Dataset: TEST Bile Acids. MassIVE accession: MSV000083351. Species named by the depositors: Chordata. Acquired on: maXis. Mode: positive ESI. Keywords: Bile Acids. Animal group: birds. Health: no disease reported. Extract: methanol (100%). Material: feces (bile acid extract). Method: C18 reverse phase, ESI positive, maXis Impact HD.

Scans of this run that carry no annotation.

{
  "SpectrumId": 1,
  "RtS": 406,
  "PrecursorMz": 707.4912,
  "mz_values": [184.0782,185.0759,186.0771,225.8943,644.0125,707.4897],
  "intensity_values": [66,23,26,13,13,999]
}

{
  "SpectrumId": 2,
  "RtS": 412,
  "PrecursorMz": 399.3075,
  "mz_values": [133.9774,139.9914,150.9894,151.9854,158.9443,177.1668,217.1120,230.9455,247.9331,275.0983,296.2996,309.9713,311.2964,312.2937,313.2896,399.3082],
  "intensity_values": [13,9,8,13,9,8,12,8,11,10,9,9,145,22,8,999]
}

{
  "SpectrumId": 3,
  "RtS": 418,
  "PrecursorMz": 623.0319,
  "mz_values": [125.9932,247.9304,269.9370,287.9464,289.9427,290.9260,291.9366,331.9527,333.9503,351.9591,352.9428,353.9553,373.9633,391.9726,393.9697,395.9645,413.9769,415.9730,455.9864,457.9840,475.9937,477.9887,478.9891,540.0063,541.0084,558.0172,559.0194,623.0323],
  "intensity_values": [39,36,43,45,63,44,38,132,42,53,39,51,49,44,235,41,145,135,215,60,218,389,47,999,105,380,40,907]
}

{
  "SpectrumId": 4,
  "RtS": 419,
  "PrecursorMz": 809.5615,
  "mz_values": [133.0834,134.0872,184.0732,518.1877,809.5590],
  "intensity_values": [45,42,863,43,999]
}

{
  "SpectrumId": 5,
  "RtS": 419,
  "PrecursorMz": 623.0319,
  "mz_values": [269.9363,287.9508,289.9429,290.9285,291.9376,331.9548,333.9512,349.9635,351.9618,353.9541,373.9652,391.9763,393.9703,395.9690,413.9775,415.9731,455.9891,457.9818,475.9932,477.9900,478.9896,540.0060,541.0094,558.0168,559.0140,623.0329],
  "intensity_values": [46,42,79,42,52,134,40,37,82,57,46,38,221,38,160,145,204,69,237,390,52,999,113,301,44,942]
}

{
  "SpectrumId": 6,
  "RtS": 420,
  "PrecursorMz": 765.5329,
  "mz_values": [95.0098,126.0226,184.0724,185.0842,765.5339],
  "intensity_values": [25,25,184,22,999]
}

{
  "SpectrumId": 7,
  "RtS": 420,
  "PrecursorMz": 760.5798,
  "mz_values": [133.0852,177.1118,184.0736,185.0770,547.3295,760.5841],
  "intensity_values": [152,115,999,35,31,33]
}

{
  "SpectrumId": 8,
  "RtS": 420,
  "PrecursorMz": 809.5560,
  "mz_values": [142.9486,146.9814,163.1053,184.0726,185.0773,399.2083,464.0430,591.3571,809.5607],
  "intensity_values": [57,113,57,779,71,51,51,54,999]
}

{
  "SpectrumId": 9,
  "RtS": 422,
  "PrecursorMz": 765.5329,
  "mz_values": [184.0716,186.0758,196.0987,323.2462,422.2503,437.1815,765.5327],
  "intensity_values": [312,59,43,51,46,43,999]
}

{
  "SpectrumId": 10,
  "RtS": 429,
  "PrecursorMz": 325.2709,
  "mz_values": [203.1409,258.1149,325.2711],
  "intensity_values": [39,37,999]
}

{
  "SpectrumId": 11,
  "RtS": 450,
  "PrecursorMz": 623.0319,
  "mz_values": [125.9914,269.9378,287.9477,289.9415,290.9274,291.9401,331.9551,333.9513,351.9596,353.9545,373.9619,393.9696,395.9635,413.9756,415.9727,455.9883,457.9836,475.9934,477.9884,478.9901,494.0021,540.0056,541.0078,558.0165,623.0314],
  "intensity_values": [43,42,40,71,46,40,104,41,112,41,44,241,48,160,155,205,43,231,404,60,41,999,113,344,977]
}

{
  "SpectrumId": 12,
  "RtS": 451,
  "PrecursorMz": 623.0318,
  "mz_values": [125.9917,245.9378,269.9395,287.9459,289.9421,311.9439,329.9580,331.9544,333.9482,351.9605,353.9548,373.9669,393.9718,395.9667,413.9765,415.9738,455.9872,457.9832,475.9947,477.9893,478.9854,540.0057,541.0094,558.0157,559.0224,623.0315],
  "intensity_values": [33,35,41,38,64,37,34,127,39,77,43,36,205,49,151,146,202,58,216,339,45,999,126,318,37,882]
}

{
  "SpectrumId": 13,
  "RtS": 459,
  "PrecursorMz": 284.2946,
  "mz_values": [102.0923,109.1050,116.1127,131.0700,200.2024,284.2966],
  "intensity_values": [123,35,37,29,48,999]
}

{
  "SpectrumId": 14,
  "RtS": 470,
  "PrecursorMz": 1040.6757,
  "mz_values": [108.0496,145.0450,247.2320,252.2700,264.2689,265.2715,266.2575,272.2568,273.2619,282.2793,283.2806,339.8784,506.4948,507.5070,518.4937,519.4877,520.5030,521.5084,536.5036,537.5081,538.5102,680.5596,698.5576,860.6172,1022.6731,1023.6653],
  "intensity_values": [33,33,55,193,727,175,41,116,35,69,39,36,164,83,732,188,92,55,999,459,48,52,80,46,61,54]
}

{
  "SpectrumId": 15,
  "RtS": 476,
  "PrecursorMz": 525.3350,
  "mz_values": [459.7676,468.2903,522.6025,523.6038,525.3358],
  "intensity_values": [27,36,124,32,999]
}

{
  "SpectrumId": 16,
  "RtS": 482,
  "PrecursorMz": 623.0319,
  "mz_values": [269.9383,274.9315,287.9489,289.9432,290.9270,291.9382,309.9548,329.9551,331.9530,351.9604,353.9571,373.9659,393.9695,395.9672,411.9830,413.9766,415.9721,455.9883,457.9836,475.9928,477.9886,478.9870,540.0062,541.0093,558.0181,559.0225,623.0318],
  "intensity_values": [55,32,53,70,40,45,32,40,112,77,50,53,203,47,37,134,148,208,52,216,352,41,999,109,283,31,814]
}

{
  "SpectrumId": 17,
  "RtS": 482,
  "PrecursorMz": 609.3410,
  "mz_values": [138.0943,165.0906,280.2602,283.2680,609.3373],
  "intensity_values": [39,261,39,48,999]
}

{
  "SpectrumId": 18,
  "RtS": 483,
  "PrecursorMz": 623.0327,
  "mz_values": [125.9916,204.9742,269.9358,274.9319,287.9481,289.9436,290.9279,291.9376,309.9521,331.9532,349.9619,351.9603,353.9554,373.9627,393.9695,395.9691,413.9776,415.9717,455.9872,457.9823,475.9933,477.9888,478.9882,540.0060,541.0089,558.0163,559.0223,623.0319],
  "intensity_values": [34,34,33,39,51,77,40,40,32,126,34,92,32,38,199,34,127,132,188,63,211,378,38,999,135,335,45,878]
}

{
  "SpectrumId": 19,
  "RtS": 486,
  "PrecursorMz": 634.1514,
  "mz_values": [153.1256,225.0354,225.0605,267.1210,287.0119,288.0096,301.0640,303.0588,356.0697,358.0685,359.0605,375.0790,634.1517],
  "intensity_values": [84,88,174,86,79,81,120,83,147,109,112,83,999]
}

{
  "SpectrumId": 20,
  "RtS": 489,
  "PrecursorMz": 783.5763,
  "mz_values": [184.0741,281.1702,301.1417,393.2972,394.3017,413.2668,414.2699,415.2766],
  "intensity_values": [297,34,55,999,228,616,197,58]
}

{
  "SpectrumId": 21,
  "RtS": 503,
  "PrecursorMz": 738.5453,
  "mz_values": [184.0767,220.1190,239.1591,738.5491],
  "intensity_values": [244,46,45,999]
}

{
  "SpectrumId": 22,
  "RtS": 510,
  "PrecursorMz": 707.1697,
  "mz_values": [167.0555,184.0732,223.0659,224.0627,225.0410,225.0638,226.0490,227.0392,285.0070,286.0159,297.0810,299.0640,300.0624,301.0575,303.0244,355.0669,356.0708,357.0732,359.0287,359.0606,360.0294,361.0284,362.0323,373.0989,375.0764,429.0859,431.0850,707.1716],
  "intensity_values": [84,78,88,42,45,66,38,45,35,29,45,102,54,101,32,192,121,168,129,43,73,108,57,54,46,33,49,999]
}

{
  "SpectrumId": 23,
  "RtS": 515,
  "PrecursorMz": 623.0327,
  "mz_values": [204.9735,269.9377,287.9466,289.9447,290.9265,291.9392,329.9602,331.9545,333.9491,351.9602,353.9552,373.9647,393.9698,395.9667,413.9767,415.9719,455.9879,457.9857,475.9937,477.9903,478.9896,540.0073,541.0100,558.0160,559.0201,623.0331],
  "intensity_values": [36,37,55,70,42,45,32,118,36,75,51,33,230,38,148,140,201,73,210,345,47,999,124,322,35,853]
}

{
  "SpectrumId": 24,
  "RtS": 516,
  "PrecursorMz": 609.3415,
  "mz_values": [109.1059,124.0880,125.0818,156.1419,173.1546,187.1530,375.2275,575.1891,609.3404],
  "intensity_values": [52,226,115,44,41,49,57,41,999]
}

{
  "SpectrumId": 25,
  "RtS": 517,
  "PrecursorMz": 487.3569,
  "mz_values": [259.1172,260.1205,277.1236,278.1318,319.1686,333.1834],
  "intensity_values": [94,68,999,256,162,73]
}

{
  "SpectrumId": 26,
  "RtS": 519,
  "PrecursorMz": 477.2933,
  "mz_values": [147.1152,177.0107,253.0416,254.0456,271.0574,308.0894,309.1038,310.1100,311.1179,327.1147,328.1206,365.1677,366.1655,367.1634,379.2133],
  "intensity_values": [154,59,999,185,70,40,643,153,92,65,49,156,58,39,44]
}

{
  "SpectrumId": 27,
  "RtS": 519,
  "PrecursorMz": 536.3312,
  "mz_values": [133.0870,147.1157,177.0117,239.1469,242.8464,251.0864,253.0423,254.0423,281.2966,282.2774,283.2778,299.3029,300.3208,309.1044,310.1102,327.1147,365.1668,366.1722,383.1778,391.2475,406.1906,421.2264,499.2730],
  "intensity_values": [58,140,92,59,55,54,722,66,180,999,220,141,72,682,80,148,659,196,120,49,62,107,91]
}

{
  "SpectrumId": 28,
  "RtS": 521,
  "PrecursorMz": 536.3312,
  "mz_values": [253.0436,254.0486,281.2971,282.2796,283.2777,284.3040,299.3100,307.1069,309.1098,310.1133,363.1760,365.1729,371.1579],
  "intensity_values": [195,52,210,999,177,55,171,77,191,77,50,148,71]
}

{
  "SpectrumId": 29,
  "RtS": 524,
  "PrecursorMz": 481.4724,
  "mz_values": [225.2370,226.2177,227.2180,243.2418,244.2452,254.2527,281.2966,282.2796,283.2827,284.2906,299.3053],
  "intensity_values": [98,999,80,157,53,37,99,835,110,33,118]
}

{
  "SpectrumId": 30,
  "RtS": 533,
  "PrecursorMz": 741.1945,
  "mz_values": [109.1070,149.0425,166.9196,167.0555,169.0522,185.0744,225.0441,227.0248,239.0961,240.0981,281.0498,285.0072,295.0979,299.0626,300.0663,301.0637,343.0028,344.9763,355.0685,356.0675,357.0718,359.0286,360.0324,361.0291,415.0361,416.0402,417.0244,429.0831],
  "intensity_values": [50,75,50,537,84,53,313,54,306,50,169,102,50,999,271,203,100,170,93,97,83,464,85,121,216,73,92,73]
}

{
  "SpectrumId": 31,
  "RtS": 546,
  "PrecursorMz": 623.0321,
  "mz_values": [289.9427,291.9389,329.9582,331.9549,333.9471,351.9589,353.9548,373.9628,393.9715,413.9757,415.9731,455.9884,457.9838,475.9936,477.9898,478.9877,540.0063,541.0085,558.0164,559.0183,623.0319],
  "intensity_values": [62,42,54,113,38,79,62,39,246,136,150,186,61,222,405,49,989,127,358,43,999]
}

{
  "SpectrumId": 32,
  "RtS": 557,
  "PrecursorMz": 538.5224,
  "mz_values": [252.2665,264.2688,265.2721,282.2790,283.2799,299.3046],
  "intensity_values": [99,999,185,337,59,35]
}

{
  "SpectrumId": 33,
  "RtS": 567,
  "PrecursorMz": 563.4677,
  "mz_values": [107.0485,149.0975,163.1147,177.0919,181.1232,191.1062,209.1173,210.1183,219.1016,219.1758,237.1132,238.1155,239.1233,247.1695,264.2646,265.1813,281.2961,282.2780,283.2830,293.1760,299.3044,309.3303,310.3098,311.3191,327.3393,517.4691,545.4554,561.4047],
  "intensity_values": [53,56,63,49,90,129,999,143,106,130,504,120,97,174,59,140,108,560,100,120,101,73,580,101,55,71,130,76]
}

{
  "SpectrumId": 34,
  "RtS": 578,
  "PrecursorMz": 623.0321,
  "mz_values": [289.9426,290.9278,291.9380,309.9523,329.9596,331.9534,333.9510,351.9586,353.9524,373.9630,393.9712,395.9682,413.9767,415.9727,455.9881,457.9902,475.9938,477.9895,478.9906,540.0065,541.0092,558.0173,559.0162,623.0327],
  "intensity_values": [67,38,37,38,44,105,42,79,53,48,229,38,122,132,192,45,216,384,35,999,119,331,39,886]
}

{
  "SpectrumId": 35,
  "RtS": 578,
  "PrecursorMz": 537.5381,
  "mz_values": [280.2624,281.2957,282.2780,283.2799,297.2874,299.3031,300.3115,537.5409],
  "intensity_values": [160,143,999,252,47,125,55,41]
}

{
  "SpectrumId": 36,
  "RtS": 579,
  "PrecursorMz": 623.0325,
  "mz_values": [269.9356,289.9428,290.9294,329.9587,331.9539,333.9482,351.9599,353.9592,373.9650,393.9716,413.9786,415.9709,455.9881,457.9806,475.9933,477.9885,478.9870,540.0066,541.0074,558.0177,623.0329],
  "intensity_values": [50,65,37,37,106,38,95,45,40,183,142,122,201,56,220,385,48,999,119,299,928]
}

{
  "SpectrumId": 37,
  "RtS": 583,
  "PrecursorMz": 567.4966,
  "mz_values": [123.0372,275.1086,281.2930,282.2785,283.2863,284.2870,299.3040,309.3242,310.3116,311.3199,312.3151,327.3406,328.3391,379.1986,397.1961,567.4933],
  "intensity_values": [47,50,230,682,86,56,137,99,656,68,45,123,84,44,48,999]
}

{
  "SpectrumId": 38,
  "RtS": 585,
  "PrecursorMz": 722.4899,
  "mz_values": [439.2036,440.2054,495.2653,496.2688,497.2725,551.3286,552.3320,553.3348,607.3907,608.3945,609.3967,663.4538,664.4581,665.4603,685.4357],
  "intensity_values": [177,38,852,269,39,999,325,51,777,301,61,441,193,45,237]
}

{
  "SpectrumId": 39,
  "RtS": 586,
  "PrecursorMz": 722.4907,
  "mz_values": [439.2022,440.2064,495.2661,496.2695,497.2737,551.3282,552.3322,553.3347,607.3912,608.3945,609.3990,663.4534,664.4573,665.4600,685.4358],
  "intensity_values": [148,45,892,241,45,999,343,67,796,311,60,380,175,42,254]
}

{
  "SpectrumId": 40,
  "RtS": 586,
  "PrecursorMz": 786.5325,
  "mz_values": [123.0935,124.0874,125.0843,184.0729,439.2053,495.2660,496.2701,551.3272,552.3300,607.3894,608.3945,609.3922,663.4526,664.4569],
  "intensity_values": [47,999,190,70,57,353,123,456,185,287,177,37,201,106]
}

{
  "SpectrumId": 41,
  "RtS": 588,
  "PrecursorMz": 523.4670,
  "mz_values": [123.0811,149.0945,214.8931,418.4162,523.4677],
  "intensity_values": [56,47,37,38,999]
}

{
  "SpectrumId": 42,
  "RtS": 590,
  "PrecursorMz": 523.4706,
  "mz_values": [228.9493,231.1794,446.2074,465.2189,523.4670],
  "intensity_values": [32,33,35,34,999]
}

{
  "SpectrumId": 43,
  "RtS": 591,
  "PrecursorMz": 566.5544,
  "mz_values": [109.1027,252.2711,253.2702,264.2687,265.2726,281.2925,282.2777,283.2864,299.3103,300.3063,309.3359,310.3116,311.3112,327.3366],
  "intensity_values": [32,92,33,999,178,55,412,64,64,31,33,337,59,57]
}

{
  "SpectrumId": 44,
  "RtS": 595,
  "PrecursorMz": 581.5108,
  "mz_values": [95.0860,169.1639,210.9881,211.0937,219.1745,221.9909,282.2751,323.3080,327.3401,353.1822,579.4859,581.5136],
  "intensity_values": [44,48,41,44,53,47,87,53,59,40,62,999]
}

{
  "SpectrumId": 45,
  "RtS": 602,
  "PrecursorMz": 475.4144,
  "mz_values": [107.0499,108.0537,121.0660,149.0598,163.1111,167.0732,205.1208],
  "intensity_values": [999,91,73,392,424,40,91]
}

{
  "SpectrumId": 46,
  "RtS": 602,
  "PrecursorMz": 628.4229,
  "mz_values": [249.0759,265.0777,277.0763,291.0912,311.0803,320.0872,322.0876,353.1266,389.1626,529.3126,530.3233,531.3201,532.3327,543.3423,544.3306,571.3683,572.3718,573.3723,574.3727,575.3801,585.3757,587.3970,588.3985,589.3920,590.4036,605.4080,606.4167,625.5361],
  "intensity_values": [132,85,163,95,376,87,86,97,84,161,210,222,95,126,96,284,999,311,358,101,114,197,220,124,91,140,112,85]
}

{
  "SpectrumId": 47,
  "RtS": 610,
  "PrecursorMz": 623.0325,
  "mz_values": [269.9358,287.9468,289.9452,290.9278,291.9400,329.9579,331.9544,333.9530,351.9599,352.9435,353.9550,373.9654,391.9748,393.9708,395.9639,411.9776,413.9766,415.9749,455.9869,457.9832,475.9948,477.9893,478.9855,540.0064,541.0103,558.0166,559.0211,623.0326],
  "intensity_values": [51,38,48,44,51,37,112,34,101,35,48,48,41,238,45,36,133,139,164,77,198,362,39,999,96,323,41,869]
}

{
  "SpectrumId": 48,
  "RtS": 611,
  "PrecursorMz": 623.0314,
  "mz_values": [248.9802,287.9471,289.9423,290.9270,291.9396,311.9450,329.9599,331.9525,333.9495,351.9586,353.9579,373.9647,391.9739,393.9708,395.9676,413.9774,415.9709,455.9886,457.9827,475.9945,476.9968,477.9899,478.9876,540.0063,541.0073,558.0170,559.0236,623.0317],
  "intensity_values": [47,47,73,68,53,36,60,143,58,92,44,46,38,248,64,127,188,244,68,252,36,369,64,999,140,337,54,892]
}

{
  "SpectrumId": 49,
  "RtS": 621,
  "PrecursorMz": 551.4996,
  "mz_values": [124.0916,126.0668,148.0033,171.9846,207.1388,264.0950,282.2780,287.1560,296.2953,551.5035],
  "intensity_values": [63,59,67,56,66,52,90,63,102,999]
}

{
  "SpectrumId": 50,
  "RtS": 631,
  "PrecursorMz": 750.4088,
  "mz_values": [693.3472,709.3803,710.3850,711.3806,712.3826],
  "intensity_values": [40,999,440,529,179]
}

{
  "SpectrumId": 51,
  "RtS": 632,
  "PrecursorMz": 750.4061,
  "mz_values": [693.3491,709.3799,710.3832,711.3793,712.3799],
  "intensity_values": [42,999,411,475,159]
}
